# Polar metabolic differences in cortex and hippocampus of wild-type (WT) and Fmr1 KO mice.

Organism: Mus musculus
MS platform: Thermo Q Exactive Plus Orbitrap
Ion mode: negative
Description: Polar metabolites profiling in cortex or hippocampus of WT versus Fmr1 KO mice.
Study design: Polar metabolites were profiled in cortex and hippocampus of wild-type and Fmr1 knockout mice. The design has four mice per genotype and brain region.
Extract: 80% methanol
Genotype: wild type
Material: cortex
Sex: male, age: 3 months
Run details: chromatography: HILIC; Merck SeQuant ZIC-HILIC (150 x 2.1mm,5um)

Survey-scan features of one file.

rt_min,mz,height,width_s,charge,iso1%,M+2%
15.52,145.051,2.3e5,7,-,-,-
15.52,148.051,2.0e5,20,-,-,-
15.52,122.035,1.8e5,9,-,-,-
15.52,131.035,1.7e5,7,-,-,-
15.52,121.051,1.6e5,7,-,-,-
15.52,134.035,1.6e5,9,-,-,-
15.52,163.062,1.5e5,20,-,-,-
15.52,136.051,1.5e5,20,-,-,-
15.52,130.040,1.5e5,7,-,-,-
15.52,120.056,1.4e5,7,-,-,-
15.52,118.040,1.3e5,20,-,-,-
15.52,157.051,1.2e5,7,-,-,-
15.52,171.067,1.2e5,7,-,-,-
15.52,133.051,1.2e5,7,-,-,-
15.52,92.024,1.2e5,20,-,-,-
15.52,90.008,1.1e5,47,-,-,-
15.52,175.062,1.1e5,9,-,-,-
15.52,108.019,1.0e5,44,-,-,-
15.52,105.045,9.3e4,23,-,-,-
15.52,150.066,9.1e4,20,-,-,-
15.52,162.066,8.9e4,7,-,-,-
15.52,147.067,8.3e4,22,-,-,-
15.52,124.050,7.7e4,20,-,-,-
15.52,187.062,7.5e4,7,-,-,-
15.52,189.077,7.4e4,9,-,-,-
15.52,110.035,7.0e4,20,-,-,-
15.52,133.040,6.6e4,7,-,-,-
15.52,160.051,6.6e4,7,-,-,-
15.52,119.024,6.4e4,7,-,-,-
15.52,202.073,6.3e4,7,-,-,-
15.52,149.046,6.3e4,19,-,-,-
15.52,177.077,5.8e4,9,-,-,-
15.52,152.046,5.7e4,6,-,-,-
15.52,164.046,5.3e4,7,-,-,-
15.52,116.024,5.3e4,7,-,-,-
15.52,99.019,5.1e4,19,-,-,-
15.52,144.056,5.0e4,7,-,-,-
15.52,172.062,4.9e4,7,-,-,-
15.52,201.077,4.7e4,9,-,-,-
15.52,151.050,4.4e4,6,-,-,-
15.52,191.057,4.4e4,7,-,-,-
15.52,174.066,4.3e4,6,-,-,-
15.52,216.089,4.3e4,7,-,-,-
15.52,228.089,3.9e4,7,-,-,-
15.52,123.019,3.6e4,6,-,-,-
15.52,158.046,3.5e4,19,-,-,-
15.52,160.062,3.5e4,15,-,-,-
15.52,184.062,3.4e4,9,-,-,-
15.52,203.057,3.4e4,7,-,-,-
15.52,166.061,3.3e4,31,-,-,-
15.52,113.034,3.3e4,12,-,-,-
15.52,135.029,3.2e4,6,-,-,-
15.52,139.050,3.1e4,22,-,-,-
15.52,120.019,3.0e4,19,-,-,-
15.64,131.035,6.5e4,7,-,-,-
15.71,129.091,2.1e5,10,-,-,-
15.74,112.050,2.5e5,12,-,-,-
15.74,94.992,2.4e5,10,-,-,-
15.74,78.958,2.0e5,23,-,-,-
15.74,128.034,1.9e5,7,-,-,-
15.74,107.933,4.2e4,108,-,-,-
15.74,125.899,3.2e4,12,-,-,-
15.81,162.960,1.4e5,73,-,-,-
15.83,117.927,1.9e5,58,-,-,-
15.83,128.034,1.8e5,7,-,-,-
15.86,131.035,9.3e4,4,-,-,-
15.86,119.024,5.1e4,13,-,-,-
15.86,187.062,3.9e4,12,-,-,-
15.86,146.035,3.7e4,15,-,-,-
15.86,201.077,3.3e4,16,-,-,-
15.91,143.107,2.7e5,20,-,-,-
15.91,145.051,1.2e5,10,-,-,-
15.91,131.035,8.4e4,4,-,-,-
15.91,149.046,4.9e4,13,-,-,-
15.91,125.899,3.8e4,10,-,-,-
15.91,144.056,3.7e4,12,-,-,-
15.91,164.046,3.6e4,15,-,-,-
15.98,129.091,2.2e5,6,-,-,-
16.00,143.107,2.9e5,6,-,-,-
16.00,94.992,2.6e5,9,-,-,-
16.00,128.034,1.6e5,31,-,-,-
16.03,131.035,6.4e4,9,-,-,-
16.03,125.899,3.1e4,7,-,-,-
16.10,125.898,3.7e4,9,-,-,-
16.15,143.107,2.7e5,10,-,-,-
16.17,112.050,2.1e5,7,-,-,-
16.20,169.086,3.2e4,28,-,-,-
16.22,131.035,5.5e4,7,-,-,-
16.22,144.056,3.2e4,9,-,-,-
16.25,117.927,2.0e5,19,-,-,-
16.27,121.028,2.8e5,88,-,-,-
16.32,131.035,8.3e4,4,-,-,-
16.32,173.046,4.2e4,13,-,-,-
16.32,146.071,3.1e4,13,-,-,-
16.34,117.927,2.3e5,7,-,-,-
16.34,91.029,9.1e4,35,-,-,-
16.34,93.008,3.6e4,6,-,-,-
16.44,143.107,2.8e5,6,-,-,-
16.44,83.024,2.0e5,12,-,-,-
